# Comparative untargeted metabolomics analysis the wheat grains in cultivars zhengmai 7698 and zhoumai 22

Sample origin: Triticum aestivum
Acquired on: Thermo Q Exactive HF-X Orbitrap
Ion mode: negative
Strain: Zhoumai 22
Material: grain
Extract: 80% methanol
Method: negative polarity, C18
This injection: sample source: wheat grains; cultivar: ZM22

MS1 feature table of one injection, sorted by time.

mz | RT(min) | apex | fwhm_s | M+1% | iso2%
109.0284 | 5.08 | 1.5e6 | 10 | - | -
335.0774 | 5.08 | 1.5e6 | 13 | - | -
184.0609 | 5.09 | 5.4e6 | 7 | - | -
366.1056 | 5.09 | 4.2e6 | 5 | 17 | -
299.0807 | 5.09 | 1.4e6 | 9 | - | -
347.0963 | 5.10 | 3.1e6 | 9 | 13 | -
139.0027 | 5.10 | 1.7e6 | 14 | - | -
681.2261 | 5.10 | 1.4e6 | 6 | 31 | -
381.1406 | 5.11 | 8.6e6 | 7 | 16 | -
353.0991 | 5.11 | 3.9e6 | 5 | 19 | -
373.1149 | 5.11 | 3.4e6 | 15 | - | -
535.1671 | 5.11 | 3.0e6 | 5 | 22 | -
493.0640 | 5.11 | 2.8e6 | 5 | - | -
189.0763 | 5.11 | 2.5e6 | 17 | - | -
449.1282 | 5.11 | 1.5e6 | 7 | - | -
150.0313 | 5.11 | 1.4e6 | 6 | - | -
202.1080 | 5.11 | 1.4e6 | 8 | - | -
537.3088 | 5.12 | 9.9e6 | 5 | 31 | 7
146.0238 | 5.12 | 9.9e6 | 6 | 7 | -
144.0445 | 5.12 | 8.3e6 | 7 | - | -
211.0609 | 5.12 | 5.0e6 | 7 | 12 | -
651.2155 | 5.12 | 4.2e6 | 12 | 31 | -
134.0601 | 5.12 | 4.0e6 | 7 | - | -
274.0335 | 5.12 | 3.7e6 | 6 | 14 | -
197.0452 | 5.12 | 3.6e6 | 10 | - | -
379.1612 | 5.12 | 2.8e6 | 15 | - | -
637.1994 | 5.12 | 1.9e6 | 5 | 31 | -
279.1350 | 5.12 | 1.8e6 | 5 | - | -
296.0154 | 5.12 | 1.5e6 | 5 | - | -
483.1539 | 5.12 | 1.4e6 | 12 | - | -
233.1029 | 5.13 | 5.1e6 | 10 | 12 | -
289.1308 | 5.13 | 3.2e6 | 5 | - | -
381.2145 | 5.13 | 3.1e6 | 5 | 22 | -
291.1465 | 5.13 | 2.1e6 | 5 | - | -
254.0649 | 5.13 | 1.5e6 | 8 | - | -
490.1575 | 5.13 | 1.4e6 | 8 | - | -
217.1191 | 5.13 | 1.4e6 | 9 | - | -
119.0491 | 5.13 | 1.4e6 | 13 | - | -
379.1251 | 5.14 | 4.9e6 | 10 | - | -
232.0825 | 5.14 | 4.0e6 | 6 | - | -
621.2042 | 5.14 | 3.7e6 | 9 | 27 | -
248.9605 | 5.14 | 2.1e6 | 23 | - | -
716.3232 | 5.14 | 1.5e6 | 6 | - | -
311.0808 | 5.15 | 5.6e6 | 8 | 13 | -
507.1720 | 5.15 | 3.9e6 | 7 | 22 | -
307.1303 | 5.15 | 2.4e6 | 8 | - | -
187.0606 | 5.15 | 2.1e6 | 23 | - | -
258.0985 | 5.15 | 2.1e6 | 7 | - | -
289.1197 | 5.15 | 2.1e6 | 10 | - | -
323.0985 | 5.15 | 1.9e6 | 10 | - | -
487.1464 | 5.15 | 1.9e6 | 10 | - | -
289.0721 | 5.15 | 1.6e6 | 5 | - | -
488.1412 | 5.16 | 8.1e6 | 6 | 22 | -
241.0717 | 5.16 | 6.8e6 | 6 | 15 | -
321.1566 | 5.16 | 2.9e6 | 7 | - | -
319.1411 | 5.16 | 2.8e6 | 6 | - | -
640.1119 | 5.16 | 1.8e6 | 5 | - | -
134.0237 | 5.17 | 5.8e6 | 6 | - | -
474.1195 | 5.17 | 3.4e6 | 6 | - | -
801.2470 | 5.17 | 3.0e6 | 8 | 46 | -
526.1181 | 5.17 | 1.9e6 | 5 | - | -
352.1042 | 5.17 | 1.6e6 | 8 | - | -
475.1458 | 5.18 | 3.3e6 | 8 | - | -
134.0462 | 5.18 | 2.7e6 | 6 | - | -
463.1824 | 5.18 | 1.5e6 | 11 | - | -
108.0443 | 5.18 | 1.4e6 | 10 | - | -
361.1141 | 5.18 | 1.3e6 | 6 | - | -
259.1301 | 5.19 | 2.3e6 | 7 | - | -
283.0496 | 5.19 | 2.1e6 | 5 | - | -
149.0235 | 5.19 | 1.9e6 | 16 | - | -
423.0915 | 5.19 | 1.8e6 | 9 | - | -
201.1241 | 5.19 | 1.6e6 | 7 | - | -
360.0935 | 5.20 | 8.6e6 | 6 | 20 | -
210.0404 | 5.20 | 5.4e6 | 5 | - | -
187.1082 | 5.20 | 3.2e6 | 7 | - | -
382.0747 | 5.20 | 1.7e6 | 5 | - | -
136.0394 | 5.20 | 1.7e6 | 8 | - | -
463.1282 | 5.20 | 1.6e6 | 6 | - | -
287.0352 | 5.20 | 1.6e6 | 8 | - | -
209.0452 | 5.20 | 1.6e6 | 11 | - | -
371.1348 | 5.20 | 1.5e6 | 9 | - | -
339.0575 | 5.21 | 7.1e6 | 8 | 16 | -
351.1199 | 5.21 | 6.8e6 | 11 | 20 | -
293.1243 | 5.21 | 4.8e6 | 6 | - | -
227.1399 | 5.21 | 4.5e6 | 8 | - | -
457.1718 | 5.21 | 4.4e6 | 5 | 22 | -
472.1034 | 5.21 | 4.1e6 | 5 | 42 | -
730.2086 | 5.21 | 3.2e6 | 4 | 35 | -
293.0524 | 5.21 | 3.1e6 | 8 | - | -
409.0767 | 5.21 | 3.1e6 | 9 | - | -
459.1880 | 5.21 | 2.4e6 | 6 | - | -
261.1345 | 5.21 | 2.1e6 | 14 | - | -
451.0863 | 5.21 | 2.0e6 | 7 | - | -
611.1980 | 5.21 | 1.5e6 | 5 | - | -
409.1359 | 5.21 | 1.5e6 | 6 | - | -
407.0451 | 5.21 | 1.4e6 | 9 | - | -
501.1618 | 5.21 | 1.3e6 | 6 | - | -
407.1565 | 5.21 | 1.3e6 | 7 | - | -
217.1078 | 5.22 | 7.0e6 | 12 | - | -
357.1194 | 5.22 | 4.5e6 | 7 | - | -
